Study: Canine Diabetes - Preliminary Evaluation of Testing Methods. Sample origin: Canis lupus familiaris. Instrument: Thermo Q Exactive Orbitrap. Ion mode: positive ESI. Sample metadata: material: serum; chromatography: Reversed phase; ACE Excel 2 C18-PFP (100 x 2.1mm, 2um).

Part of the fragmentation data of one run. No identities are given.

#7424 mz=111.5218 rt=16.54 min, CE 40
Peak m/z | RelativeIntensity
----- | -----
88.004 | 430
89.002 | 342
92.083 | 205
97.009 | 999
98.007 | 518
106.015 | 80

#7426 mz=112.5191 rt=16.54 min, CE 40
Peak m/z | RelativeIntensity
----- | -----
89.002 | 586
90.001 | 97
98.007 | 999
99.006 | 175
107.012 | 125

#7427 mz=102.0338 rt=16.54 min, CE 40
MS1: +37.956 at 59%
Peak m/z | RelativeIntensity
----- | -----
59.061 | 251
60.045 | 999
61.040 | 60
61.048 | 45

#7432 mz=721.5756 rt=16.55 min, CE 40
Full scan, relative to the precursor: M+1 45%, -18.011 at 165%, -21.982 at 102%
Peak m/z | RelativeIntensity
----- | -----
85.074 | 118
86.096 | 247
92.076 | 286
125.000 | 544
135.833 | 105
153.903 | 109
173.197 | 110
184.073 | 999
227.201 | 100
350.234 | 117
397.274 | 681
721.572 | 743

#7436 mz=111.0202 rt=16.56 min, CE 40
Peak m/z | RelativeIntensity
----- | -----
68.928 | 61
88.004 | 666
97.010 | 999
98.007 | 276
106.015 | 141

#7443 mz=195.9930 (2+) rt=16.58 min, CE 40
Peak m/z | RelativeIntensity
----- | -----
51.940 | 258
59.741 | 218
67.935 | 179
68.943 | 233
102.948 | 716
103.956 | 204
119.486 | 176
125.964 | 222
126.971 | 212
141.958 | 175
148.006 | 181
149.961 | 385
155.974 | 999
178.991 | 260
189.034 | 179
259.120 | 158
262.985 | 164
340.978 | 202

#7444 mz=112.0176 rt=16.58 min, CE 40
Peak m/z | RelativeIntensity
----- | -----
69.911 | 140
88.004 | 697
89.002 | 201
97.010 | 932
98.007 | 999

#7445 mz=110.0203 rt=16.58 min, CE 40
Peak m/z | RelativeIntensity
----- | -----
74.998 | 186
87.004 | 805
88.004 | 614
96.009 | 119
97.009 | 999

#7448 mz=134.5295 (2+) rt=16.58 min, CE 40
Peak m/z | RelativeIntensity
----- | -----
90.001 | 660
91.000 | 346
98.508 | 50
99.006 | 999
99.508 | 75
100.006 | 654
101.509 | 304
102.508 | 185
108.011 | 159
109.011 | 118
110.514 | 163
111.514 | 105
113.016 | 55
119.957 | 230
120.965 | 84
121.957 | 124
137.967 | 179
139.967 | 86

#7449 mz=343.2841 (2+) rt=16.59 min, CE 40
Peak m/z | RelativeIntensity
----- | -----
80.737 | 146
82.065 | 288
84.836 | 140
85.360 | 167
86.097 | 241
100.788 | 158
114.408 | 160
125.000 | 239
125.579 | 175
130.217 | 145
184.074 | 999
209.078 | 181
223.499 | 142
236.544 | 157
264.268 | 293
316.586 | 159
522.478 | 165
659.812 | 152

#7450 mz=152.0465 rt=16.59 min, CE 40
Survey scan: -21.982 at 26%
Peak m/z | RelativeIntensity
----- | -----
57.935 | 25
78.999 | 47
88.004 | 870
89.002 | 207
97.010 | 999
98.007 | 263
100.014 | 46
106.015 | 104
107.012 | 28
111.020 | 162
112.018 | 41
115.964 | 256
116.972 | 104
117.959 | 56
118.967 | 27
133.974 | 161
135.970 | 40
138.980 | 54

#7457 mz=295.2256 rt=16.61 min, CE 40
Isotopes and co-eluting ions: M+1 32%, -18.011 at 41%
Peak m/z | RelativeIntensity
----- | -----
71.086 | 917
100.905 | 806
120.019 | 879
203.066 | 999
231.905 | 890
